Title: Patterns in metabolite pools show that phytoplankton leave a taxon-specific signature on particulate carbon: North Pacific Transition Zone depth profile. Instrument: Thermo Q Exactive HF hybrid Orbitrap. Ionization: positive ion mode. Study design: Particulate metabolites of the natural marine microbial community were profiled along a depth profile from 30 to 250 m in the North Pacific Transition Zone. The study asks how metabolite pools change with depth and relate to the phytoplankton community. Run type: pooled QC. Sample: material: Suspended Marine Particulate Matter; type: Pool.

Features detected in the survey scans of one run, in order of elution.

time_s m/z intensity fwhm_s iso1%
438 195.088 6.0e4 22 -
438 141.102 5.8e4 21 -
438 180.008 5.3e4 10 -
439 275.144 7.1e4 21 -
440 221.898 1.2e5 85 -
441 168.077 1.1e5 23 -
441 453.151 6.9e4 7 -
441 60.082 6.2e4 30 -
442 279.890 2.2e5 89 -
442 339.345 8.0e4 22 -
442 118.117 2.2e5 13 -
442 118.205 1.5e5 18 -
442 84.058 1.1e5 24 -
443 551.708 2.1e5 29 -
443 658.250 1.8e5 39 -
443 498.147 6.3e4 16 -
444 181.170 1.9e5 38 -
444 187.108 1.0e5 9 -
445 236.169 2.0e5 12 -
445 96.081 6.7e4 27 -
446 193.155 2.3e5 9 -
446 117.967 2.0e5 18 -
446 125.091 1.5e5 26 -
446 467.147 1.5e5 17 -
446 118.127 1.4e5 14 -
447 323.174 1.3e5 19 -
447 96.057 7.9e4 42 -
448 329.174 2.0e5 16 -
448 192.888 1.6e5 81 -
448 461.139 1.6e5 35 -
448 309.967 1.2e5 16 -
448 163.098 1.1e5 125 -
448 281.888 9.5e4 33 -
448 89.108 7.2e4 18 -
449 288.192 1.8e5 12 -
449 219.899 1.6e5 79 -
449 172.097 1.5e5 18 -
449 471.015 1.0e5 5 -
449 257.147 2.1e5 10 -
449 227.541 1.9e5 10 -
449 221.035 1.8e5 16 -
449 102.055 1.8e5 20 -
449 456.156 1.8e5 16 -
449 167.045 1.4e5 34 -
449 311.965 1.3e5 13 -
449 456.885 1.2e5 21 -
449 340.619 1.2e5 9 -
449 167.007 9.9e4 36 -
449 343.189 9.8e4 13 -
450 867.341 1.9e5 29 -
450 84.045 8.1e4 40 -
451 121.094 2.2e5 17 -
451 194.887 1.9e5 56 -
451 458.882 1.2e5 16 -
451 414.989 1.0e5 8 -
452 340.123 1.5e5 18 -
452 230.140 1.3e5 449 -
452 118.126 1.0e5 8 -
454 64.017 2.2e5 33 -
454 382.201 1.0e5 51 -
454 96.045 8.9e4 120 -
454 196.075 7.5e4 8 -
455 118.020 1.8e5 5 -
455 272.970 6.1e4 10 -
456 118.018 1.7e5 5 -
456 117.993 1.2e5 6 -
456 373.093 9.9e4 5 -
456 72.045 6.6e4 48 -
457 127.062 1.2e5 72 -
457 181.108 7.4e4 30 -
458 183.077 1.9e5 14 -
458 149.082 1.2e5 54 -
458 104.053 1.0e5 14 -
458 182.118 8.8e4 32 -
458 211.300 8.1e4 49 -
458 193.109 7.9e4 15 -
458 361.146 7.1e4 12 -
458 187.004 6.6e4 61 -
458 191.093 5.9e4 27 -
458 166.108 5.0e4 7 -
458 64.065 4.5e4 17 -
458 364.165 8.3e4 15 -
458 162.076 4.0e4 5 -
459 107.072 1.1e5 17 -
459 336.181 6.8e4 26 -
459 171.084 5.3e4 23 -
459 184.108 4.5e4 8 -
459 234.134 3.2e4 6 -
460 340.165 4.4e4 25 -
460 194.093 3.6e4 9 -
461 422.184 6.4e4 65 -
461 229.118 6.4e4 46 -
462 198.076 1.7e5 14 -
462 145.979 1.2e5 70 -
462 228.196 1.1e5 37 -
462 168.113 7.7e4 97 -
462 85.085 6.7e4 110 -
462 571.164 5.9e4 43 -
462 195.121 5.4e4 13 -
462 370.234 5.4e4 121 -
462 117.103 3.7e4 7 -
463 176.092 1.3e5 16 -
463 193.020 1.3e5 16 -
463 170.970 1.2e5 44 -
463 84.045 9.3e4 18 -
463 102.075 7.3e4 91 -
463 77.080 5.5e4 23 -
463 446.865 4.2e4 9 -
463 188.092 3.9e4 11 -
463 167.118 3.9e4 7 -
463 170.129 3.8e4 9 -
463 226.108 3.7e4 16 -
463 207.018 3.5e4 4 -
464 130.050 1.4e5 12 -
464 170.100 5.7e4 44 -
464 182.081 4.8e4 16 -
464 229.155 4.1e4 8 -
464 139.098 3.8e4 15 -
464 95.086 3.4e4 12 -
464 136.076 3.2e4 12 -
465 156.077 1.8e5 111 -
465 399.911 8.8e4 55 -
465 281.888 7.0e4 50 -
465 202.108 4.5e4 24 -
465 126.091 4.4e4 12 -
465 741.126 4.2e4 16 -
465 232.138 3.4e4 12 -
465 208.108 3.3e4 6 -
465 156.113 3.2e4 7 -
465 159.113 3.1e4 7 -
466 113.035 4.4e4 12 -
466 194.129 4.3e4 36 -
466 82.066 4.2e4 10 -
466 120.066 3.7e4 9 -
467 257.165 7.7e4 30 -
467 353.207 7.0e4 94 -
467 92.132 5.0e4 9 -
467 313.143 4.9e4 26 -
467 198.087 3.7e4 9 -
468 105.954 1.3e5 63 -
468 154.098 8.5e4 88 -
468 124.076 7.0e4 84 -
468 145.097 6.5e4 66 -
468 92.071 5.1e4 16 -
468 421.129 4.5e4 12 -
468 350.231 4.4e4 13 -
468 242.223 3.7e4 15 -
468 356.938 3.5e4 7 -
468 138.137 1.6e5 17 -
468 246.134 5.4e4 70 -
468 453.193 4.0e4 11 -
468 160.108 3.5e4 7 -
468 281.150 3.4e4 7 -
469 123.092 1.1e5 130 -
469 150.103 1.1e5 122 -
469 227.537 5.1e4 9 -
469 128.107 4.7e4 15 -
469 199.181 4.3e4 36 -
469 480.176 4.1e4 10 -
469 177.055 3.5e4 8 -
470 93.138 1.5e5 17 -
470 140.118 9.8e4 63 -
471 102.067 1.3e5 133 -
471 520.155 5.7e4 43 -
471 137.130 5.3e4 11 -
471 109.102 4.2e4 15 -
471 214.119 3.9e4 22 -
471 336.613 3.8e4 9 -
472 274.151 1.5e5 58 -
472 146.081 1.3e5 15 -
472 151.098 1.1e5 99 -
472 183.161 8.7e4 159 -
472 269.035 6.8e4 65 -
472 445.274 6.0e4 25 -
472 172.097 5.9e4 30 -
472 805.235 3.9e4 11 -
473 132.965 1.1e5 59 -
473 158.154 1.0e5 29 -
473 87.056 8.7e4 115 -
473 200.103 6.2e4 59 -
473 196.108 5.5e4 75 -
473 115.087 5.1e4 73 -
473 272.970 4.7e4 6 -
473 184.133 4.7e4 22 -
473 439.211 4.6e4 64 -
473 405.200 4.3e4 10 -
473 161.096 3.8e4 16 -
473 456.156 3.2e4 4 -
474 152.071 1.9e5 16 -
474 113.000 7.1e4 9 -
474 167.082 7.0e4 81 -
474 123.021 6.3e4 8 -
474 225.123 5.7e4 30 -
474 339.921 5.0e4 32 -
474 191.128 4.9e4 77 -
474 374.101 4.6e4 7 -
474 261.160 4.4e4 23 -
474 163.013 4.4e4 5 -
474 314.146 4.3e4 18 -
474 126.092 4.2e4 25 -
